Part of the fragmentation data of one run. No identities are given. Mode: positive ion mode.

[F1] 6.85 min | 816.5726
104.1069(0.471)
146.9827(0.045)
184.0756(0.125)
290.2145(0.042)
423.2407(0.045)
485.2661(0.471)
486.2716(0.131)
518.3250(0.046)
544.3351(1.000)
545.3422(0.289)
546.3412(0.049)

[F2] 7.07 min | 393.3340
81.0710(0.050)
85.0295(0.563)
107.0879(0.059)
109.0811(0.051)
116.0685(0.048)
119.0843(0.049)
123.0454(1.000)
124.0471(0.107)
125.0634(0.059)
129.0743(0.086)
135.1179(0.079)
137.0584(0.170)
144.1000(0.092)
147.0798(0.055)
147.1170(0.107)
163.0744(0.069)
178.0916(0.050)
184.0656(0.056)

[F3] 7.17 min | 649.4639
91.0584(0.041)
173.0107(0.042)
187.1138(0.041)
199.0641(0.039)
200.0238(0.040)
203.9822(0.041)
229.1214(0.039)
279.2320(0.041)
299.1209(0.041)
335.2192(0.120)
337.2289(0.104)
359.3015(0.044)
386.2188(0.044)
457.2556(0.043)
470.3343(0.202)
474.3880(0.049)
630.5200(0.043)
649.4616(1.000)

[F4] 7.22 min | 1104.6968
341.3065(0.183)
342.3041(0.091)
464.3159(0.191)
465.3215(0.087)
482.2503(0.044)
482.3243(1.000)
483.3235(0.196)

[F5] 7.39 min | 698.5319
306.2771(0.074)
346.2729(1.000)
347.2177(0.209)
347.2754(0.304)
348.2305(0.048)
349.2336(0.054)
375.2485(0.280)
376.2527(0.047)

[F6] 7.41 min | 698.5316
204.1030(0.079)
275.1751(0.052)
306.2369(0.053)
306.2723(0.052)
346.2682(1.000)
347.2185(0.208)
347.2758(0.178)
349.2368(0.040)
375.2496(0.175)
554.4315(0.086)

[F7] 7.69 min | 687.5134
192.1817(0.059)
310.1711(0.090)
314.0919(0.046)
333.2400(1.000)
334.1866(0.042)
334.2418(0.208)
377.2224(0.041)
377.2657(0.475)
378.2708(0.186)

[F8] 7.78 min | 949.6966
161.1347(0.050)
189.1667(0.063)
217.1917(0.065)
243.2060(0.046)
245.2301(0.102)
263.2356(0.197)
299.2707(0.043)
337.2750(0.122)
383.3662(1.000)
384.3721(0.245)
401.3772(0.065)

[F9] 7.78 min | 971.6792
109.0646(0.041)
151.1097(0.040)
163.1475(0.041)
175.1543(0.046)
199.0202(1.000)
200.0206(0.041)
263.2374(0.050)
297.2492(0.045)
377.2672(0.297)
378.2695(0.045)
379.2765(0.047)
459.3462(0.047)
459.3855(0.134)
460.3830(0.041)
617.4001(0.529)
618.4058(0.112)
619.3741(0.052)
619.4130(0.048)

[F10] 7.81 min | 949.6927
127.1136(0.050)
165.1602(0.078)
189.1644(0.054)
203.1822(0.156)
219.2140(0.047)
243.2047(0.049)
245.2221(0.120)
247.2477(0.062)
263.2351(0.298)
264.2386(0.076)
337.2750(0.139)
377.2702(0.059)
383.3683(1.000)
384.3708(0.242)
385.3701(0.063)
400.3681(0.060)
401.3733(0.176)
402.3845(0.050)

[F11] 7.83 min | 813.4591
107.9650(0.044)
139.1149(0.044)
184.0733(1.000)
185.0037(0.044)
185.0770(0.062)
245.2213(0.064)
337.2701(0.106)
339.2750(0.048)
377.2176(0.061)
377.2624(0.552)
378.2738(0.151)
387.1537(0.065)
388.1660(0.068)
406.1735(0.058)
413.1698(0.141)
459.3202(0.067)
462.2695(0.066)
463.1893(0.051)

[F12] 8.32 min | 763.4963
98.9819(0.052)
184.0718(0.475)
185.0826(0.095)
263.1357(0.051)
379.2802(0.105)
382.2336(0.044)
403.2815(0.055)
405.2576(0.066)
405.2989(0.112)
407.2406(0.062)
455.2642(0.047)
531.2097(0.056)
666.4421(0.095)
719.4702(0.045)
720.4620(0.044)
761.4703(0.077)
761.6114(0.077)
763.4915(1.000)

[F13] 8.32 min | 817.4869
143.1060(0.045)
184.0720(1.000)
185.0758(0.125)
265.2560(0.058)
377.2717(0.058)
379.2810(0.483)
380.2857(0.092)
389.1791(0.093)
406.1775(0.075)
415.1953(0.124)
445.1935(0.164)

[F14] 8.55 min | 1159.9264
269.2416(0.048)
347.2169(0.046)
450.9033(0.054)
555.3651(0.057)
571.4860(0.043)
591.4586(1.000)
592.3815(0.056)
592.4604(0.334)
593.4739(0.121)

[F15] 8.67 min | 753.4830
109.0698(0.058)
123.1208(0.057)
133.0846(0.118)
177.1653(0.058)
184.0709(0.154)
199.0936(0.059)
205.1442(0.100)
279.2267(0.070)
333.2772(0.058)
341.2205(1.000)
342.2227(0.183)
369.2136(0.090)
393.2599(0.089)
423.1906(0.072)
468.3250(0.071)
560.2595(0.071)
651.2910(0.061)
753.4821(0.302)

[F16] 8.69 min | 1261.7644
186.0772(0.046)
204.0853(0.190)
366.1381(1.000)
367.1411(0.106)

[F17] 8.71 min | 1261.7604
204.0884(0.168)
366.1400(1.000)
367.1419(0.125)

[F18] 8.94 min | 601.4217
119.0835(0.132)
133.1069(0.109)
135.1138(0.109)
145.0990(0.163)
151.0748(0.097)
153.0898(0.116)
159.1151(0.262)
165.0899(0.237)
181.1239(0.110)
199.1490(0.169)
210.1605(0.084)
221.1530(1.000)
237.1685(0.097)
287.1945(0.166)
325.2154(0.181)
340.2401(0.258)
347.2328(0.092)
352.2401(0.102)

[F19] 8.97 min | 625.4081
93.0728(0.042)
95.0853(0.074)
101.0425(0.046)
135.1103(0.044)
177.1585(0.042)
223.1622(0.043)
232.1275(0.042)
289.9524(0.082)
321.2464(0.044)
331.9513(0.074)
415.9705(0.057)
475.9966(0.072)
540.0087(0.253)
558.0058(0.099)
621.9301(0.048)
622.0318(1.000)
623.0320(0.355)
623.4487(0.054)

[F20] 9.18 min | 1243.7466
153.1042(0.051)
186.0761(0.084)
204.0863(0.246)
366.1387(1.000)
367.1451(0.117)
482.1626(0.068)
535.3385(0.060)
569.2403(0.059)
607.2579(0.059)
661.5386(0.059)
690.1975(0.086)
867.7958(0.057)
1065.7416(0.061)

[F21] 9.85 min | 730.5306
117.0927(0.290)
175.1293(0.111)
176.1361(0.077)
177.1476(0.052)
191.1192(0.074)
193.1450(0.078)
211.1346(0.056)
223.1669(0.058)
233.1803(0.102)
273.1858(0.058)
282.2846(0.147)
349.2550(0.057)
437.3561(0.059)
452.3717(0.052)
518.4227(0.055)
536.4954(0.114)
554.5082(0.530)
572.5203(1.000)

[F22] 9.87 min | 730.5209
117.0908(0.180)
137.1048(0.135)
147.1010(0.081)
157.1214(0.082)
165.1338(0.086)
166.1321(0.122)
175.1350(0.213)
184.0724(0.165)
231.1656(0.101)
233.1789(0.215)
282.2750(0.166)
291.2102(0.114)
300.2857(0.092)
425.3156(0.096)
465.3268(0.091)
536.5063(0.165)
554.5160(0.414)
572.5253(1.000)

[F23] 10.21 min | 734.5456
115.0753(0.200)
117.0900(1.000)
157.1211(0.375)
175.1320(0.765)
184.0723(0.111)
192.1526(0.085)
233.1735(0.584)
234.1823(0.161)
251.1880(0.098)
291.2174(0.221)
309.2259(0.124)
378.2736(0.089)
447.2970(0.188)
448.3030(0.093)
505.3310(0.225)
563.3640(0.135)
621.4138(0.156)
680.5025(0.104)

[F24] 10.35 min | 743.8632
99.0796(0.174)
115.0750(0.288)
117.0903(0.406)
157.1232(0.425)
175.1316(1.000)
186.1224(0.493)
197.1125(0.143)
215.1648(0.309)
233.1743(0.810)
291.2137(0.233)
349.2543(0.144)
389.2473(0.143)
447.2952(0.409)
505.3343(0.326)
563.3821(0.239)
621.4251(0.281)
679.4751(0.199)
737.5027(0.186)

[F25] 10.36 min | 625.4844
147.1151(0.045)
171.1137(0.047)
246.9253(0.043)
284.9981(0.047)
332.2291(0.052)
343.2204(0.056)
352.9402(0.066)
358.9499(0.044)
393.9821(0.063)
413.9705(0.056)
455.9895(0.081)
456.9986(0.047)
477.9836(0.078)
481.4266(0.044)
540.0101(0.117)
541.0209(0.050)
622.0253(1.000)
623.0273(0.365)

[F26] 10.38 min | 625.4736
178.1706(0.057)
207.2117(0.056)
254.9163(0.062)
308.9336(0.064)
331.2266(0.061)
333.2466(0.060)
354.9472(0.079)
415.9709(0.082)
475.9858(0.100)
477.9842(0.068)
540.0005(0.209)
541.0065(0.115)
542.0167(0.056)
621.9291(0.062)
622.0321(1.000)
623.0322(0.376)
623.4620(0.062)
625.4749(0.109)

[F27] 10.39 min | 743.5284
115.0749(0.375)
117.0913(0.689)
157.1215(0.550)
175.1335(0.791)
186.1229(0.213)
215.1611(0.159)
233.1747(1.000)
244.1613(0.167)
251.1833(0.189)
291.2206(0.195)
302.2103(0.204)
349.2514(0.182)
389.2500(0.241)
447.2894(0.357)
505.3316(0.312)
621.4183(0.219)
679.4642(0.211)
737.5157(0.210)

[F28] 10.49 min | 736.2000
115.0739(0.259)
117.0909(0.376)
157.1213(0.228)
159.1368(0.110)
175.1324(1.000)
176.1357(0.111)
215.1674(0.217)
231.1607(0.084)
233.1745(0.790)
291.2120(0.265)
313.1958(0.123)
322.2310(0.087)
331.2047(0.130)
349.2551(0.187)
447.2874(0.459)
465.3405(0.151)
505.3452(0.100)
563.3655(0.191)

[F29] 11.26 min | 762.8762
117.0917(0.342)
175.1326(0.466)
186.1226(1.000)
215.1423(0.423)
233.1753(0.344)
247.8291(0.669)
302.2072(0.359)
305.8689(0.402)
380.2452(0.381)
409.2687(0.412)
438.2858(0.547)
438.7880(0.463)
447.2893(0.552)
467.3061(0.722)
496.3329(0.492)
525.3452(0.325)
554.3674(0.314)
737.4875(0.386)

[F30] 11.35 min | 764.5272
186.1246(0.109)
215.1456(0.091)
233.1741(0.076)
244.1675(0.105)
247.8274(0.077)
267.1774(0.098)
302.2083(0.076)
305.8682(0.118)
380.2469(0.086)
409.2658(0.111)
438.2887(0.141)
467.3085(0.136)
496.3346(0.122)
496.8302(0.067)
525.8478(0.071)
554.3749(0.086)
737.4905(0.067)
764.5281(1.000)

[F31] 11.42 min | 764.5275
117.0925(0.101)
175.1317(0.074)
186.1248(0.145)
215.1454(0.094)
233.1716(0.078)
247.8314(0.169)
267.1758(0.095)
302.2087(0.068)
325.2195(0.075)
380.2479(0.095)
380.7437(0.066)
409.2646(0.074)
438.2873(0.114)
496.3293(0.116)
525.3561(0.081)
554.3746(0.070)
563.3793(0.085)
764.5312(1.000)

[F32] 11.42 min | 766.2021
99.0784(0.177)
117.0917(0.145)
157.1234(0.202)
186.1236(0.333)
215.1455(0.144)
228.8176(0.129)
233.1754(0.126)
244.1758(0.127)
247.8267(0.202)
438.2919(0.178)
467.3103(0.239)
496.3308(0.150)
496.8386(0.154)
505.3351(0.150)
525.3511(0.187)
554.3690(0.148)
764.1890(0.880)
764.5331(1.000)

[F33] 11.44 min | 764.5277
117.0902(0.085)
157.1265(0.096)
175.1299(0.125)
186.1238(0.105)
215.1469(0.095)
244.1633(0.088)
247.8292(0.113)
267.1814(0.074)
273.1824(0.085)
286.8568(0.091)
325.2190(0.098)
409.2643(0.103)
438.2926(0.095)
467.3070(0.119)
496.3337(0.082)
525.3524(0.077)
554.3703(0.075)
764.5266(1.000)

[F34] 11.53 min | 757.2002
115.0763(0.134)
117.0933(0.087)
159.1364(0.077)
175.1344(0.114)
177.1183(0.071)
197.1151(0.081)
215.1668(0.163)
233.1766(0.104)
311.7242(0.064)
438.7806(0.065)
447.2844(0.099)
505.3456(0.090)
621.4354(0.118)
639.4977(1.000)
640.5111(0.520)
679.4521(0.074)
679.4882(0.082)
737.5129(0.068)

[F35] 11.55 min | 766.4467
117.0905(0.146)
157.1003(0.137)
186.1214(0.129)
371.2397(0.142)
409.2654(0.159)
438.2900(0.167)
467.3142(0.224)
496.3318(0.139)
505.3237(0.216)
563.3791(0.136)
621.4168(0.149)
639.5010(0.853)
640.5024(0.467)
679.4652(0.252)
737.4940(0.169)
764.1906(0.918)
764.5312(1.000)
764.8713(0.719)

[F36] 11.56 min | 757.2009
99.0781(0.085)
117.0898(0.097)
138.9072(0.061)
157.0983(0.083)
159.1367(0.070)
175.1343(0.120)
176.1434(0.054)
195.1579(0.057)
197.1123(0.107)
233.1763(0.117)
255.1700(0.061)
496.8375(0.068)
505.3248(0.069)
629.5673(0.054)
639.5012(1.000)
640.4939(0.233)
641.4939(0.065)
641.5431(0.097)

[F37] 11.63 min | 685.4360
389.3345(0.037)
685.4422(1.000)

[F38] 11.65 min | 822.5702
115.0810(0.098)
117.0860(0.167)
206.8927(1.000)
208.8908(0.387)
273.1894(0.086)
291.2168(0.079)
380.2401(0.092)
380.7477(0.100)
438.2985(0.098)
445.2784(0.080)
447.2973(0.171)
639.4927(0.396)
640.4950(0.138)
685.4383(0.205)
686.4335(0.093)
697.4529(0.097)
699.4326(0.093)
822.5674(0.124)

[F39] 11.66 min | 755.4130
94.0678(0.062)
99.0767(0.055)
117.0918(0.058)
138.9089(0.080)
175.1326(0.091)
197.1145(0.082)
389.2546(0.088)
447.2961(0.177)
505.3427(0.057)
508.3520(0.061)
607.3904(0.061)
621.4164(0.059)
639.4014(0.089)
639.4935(1.000)
640.4345(0.062)
640.5052(0.506)
641.5028(0.103)
642.4765(0.058)

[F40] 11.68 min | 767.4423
101.0709(0.134)
117.0897(0.063)
158.9695(0.061)
205.1475(0.046)
227.1268(0.051)
262.2508(0.042)
270.9822(0.043)
371.1776(0.066)
409.7542(0.052)
563.3739(0.056)
639.4952(1.000)
640.5004(0.714)
641.4953(0.066)
671.9355(0.049)
737.4960(0.050)
764.5238(0.055)
765.5426(0.071)
765.8561(0.048)

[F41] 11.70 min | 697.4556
80.9492(0.184)
82.9295(0.050)
259.2422(0.051)
337.2659(0.082)
354.1588(0.068)
359.2576(0.120)
459.0202(0.052)
639.4969(1.000)
640.4210(0.051)
640.4977(0.398)
641.4730(0.060)
641.5085(0.105)

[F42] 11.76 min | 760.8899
101.0698(1.000)
102.0728(0.119)
157.1064(0.174)
157.1264(0.189)
175.1332(0.202)
215.1462(0.250)
233.1745(0.220)
247.8313(0.156)
302.2052(0.149)
389.2524(0.261)
447.2987(0.254)
448.2970(0.121)
505.3274(0.154)
525.8407(0.129)
639.4925(0.424)
640.5024(0.688)
641.5038(0.308)
737.4868(0.181)

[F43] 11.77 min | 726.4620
685.4377(1.000)
686.4402(0.423)
687.4474(0.112)

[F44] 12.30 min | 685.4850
117.0896(0.658)
175.1328(0.500)
186.1230(0.829)
215.1439(1.000)
233.1734(0.491)
244.1669(0.585)
247.8324(0.725)
273.1870(0.494)
380.2465(0.459)
409.2668(0.774)
438.2853(0.668)
447.2937(0.621)
467.3111(0.592)
467.8132(0.491)
505.3384(0.469)
563.3770(0.557)
621.4249(0.498)
679.4733(0.430)

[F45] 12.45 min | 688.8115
117.0890(0.238)
157.1047(0.117)
175.1310(0.146)
186.1232(0.218)
215.1477(0.127)
233.1762(0.147)
380.2475(0.139)
387.2350(0.118)
389.2551(0.291)
438.2866(0.158)
447.2894(0.179)
467.3063(0.144)
496.3318(0.145)
505.3393(0.217)
621.4264(0.173)
679.4664(0.176)
686.8116(0.939)
687.1361(1.000)

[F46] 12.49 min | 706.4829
90.9795(0.057)
175.1331(0.123)
186.1270(0.058)
197.1228(0.084)
233.1769(0.084)
273.1682(0.064)
291.2156(0.057)
302.2134(0.110)
380.2401(0.107)
389.2372(0.080)
439.2955(0.071)
466.7695(0.068)
496.8355(0.056)
505.3384(0.062)
641.3718(0.060)
641.5136(1.000)
642.5140(0.319)
643.5168(0.075)

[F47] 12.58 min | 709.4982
90.9775(0.048)
337.2638(0.052)
359.2575(0.047)
641.4396(0.090)
641.5141(1.000)
642.5159(0.528)
643.5233(0.102)
686.7946(0.048)
706.4260(0.040)

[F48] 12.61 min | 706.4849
117.0908(0.230)
157.1046(0.217)
157.1243(0.151)
175.1332(0.109)
186.1307(0.119)
206.1374(0.135)
215.1452(0.344)
228.8051(0.095)
244.1605(0.092)
409.2787(0.137)
429.2810(0.091)
448.2945(0.148)
505.3449(0.124)
621.4101(0.135)
641.5159(1.000)
642.5161(0.171)
680.4666(0.135)
706.4891(0.120)

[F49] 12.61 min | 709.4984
90.9758(0.049)
117.0901(0.045)
144.9319(0.044)
156.9518(0.048)
265.1948(0.054)
279.1239(0.070)
282.1449(0.044)
292.2283(0.058)
303.0032(0.044)
303.2312(0.050)
331.2314(0.050)
337.2928(0.060)
339.2885(0.095)
641.5106(1.000)
642.5085(0.712)
643.5192(0.226)
707.0901(0.065)
707.4940(0.054)

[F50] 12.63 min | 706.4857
99.0784(0.155)
175.1335(0.103)
186.1282(0.261)
215.1432(0.190)
244.1651(0.100)
302.2095(0.245)
331.2000(0.114)
380.2528(0.153)
389.2512(0.153)
409.7748(0.115)
438.2922(0.219)
447.2975(0.171)
505.3320(0.105)
564.3920(0.131)
621.4199(0.159)
641.5153(1.000)
642.5170(0.298)
706.4922(0.191)

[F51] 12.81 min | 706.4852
175.1319(0.049)
186.1235(0.075)
215.1441(0.045)
233.1758(0.040)
247.8279(0.047)
267.1816(0.040)
273.1855(0.059)
302.2117(0.037)
380.2477(0.052)
389.2499(0.037)
409.2676(0.075)
409.7683(0.035)
438.2891(0.085)
447.2915(0.038)
467.3098(0.064)
496.3276(0.033)
496.8324(0.033)
706.4848(1.000)

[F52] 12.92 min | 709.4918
706.1546(0.645)
706.4890(1.000)
706.8193(0.544)
707.1542(0.427)
707.4924(0.145)
707.8213(0.057)

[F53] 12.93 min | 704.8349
117.0905(0.505)
157.1223(0.505)
186.1256(0.976)
215.1459(0.584)
233.1758(0.661)
244.1647(0.918)
247.8284(0.647)
273.1896(0.693)
380.2496(0.724)
389.2530(0.512)
409.2687(0.848)
438.2877(1.000)
467.3128(0.661)
496.3308(0.519)
505.3380(0.511)
563.3773(0.565)
621.4197(0.523)
679.4593(0.582)

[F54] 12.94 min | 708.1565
186.1227(0.056)
273.1838(0.048)
706.1517(0.865)
706.4865(1.000)

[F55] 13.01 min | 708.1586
186.1235(0.050)
706.1503(0.903)
706.4857(1.000)

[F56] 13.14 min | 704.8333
117.0899(0.420)
157.1238(0.360)
186.1248(1.000)
215.1458(0.439)
233.1744(0.423)
244.1664(0.479)
273.1875(0.618)
313.1942(0.486)
380.2511(0.439)
409.2747(0.393)
409.7715(0.369)
438.2902(0.355)
447.2892(0.419)
467.3081(0.471)
505.3372(0.395)
563.3736(0.367)
621.4207(0.397)
679.4655(0.434)

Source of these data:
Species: Mus musculus
Mass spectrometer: maXis
Preparation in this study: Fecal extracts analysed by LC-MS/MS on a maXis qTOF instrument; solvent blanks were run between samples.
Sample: method: maXis qTOF, LC-MS/MS; time: 24 hours; material: feces; treatment: antibiotics (ampicillin, vancomycin, neomycin, metronidazole) and bile acid gavage
Data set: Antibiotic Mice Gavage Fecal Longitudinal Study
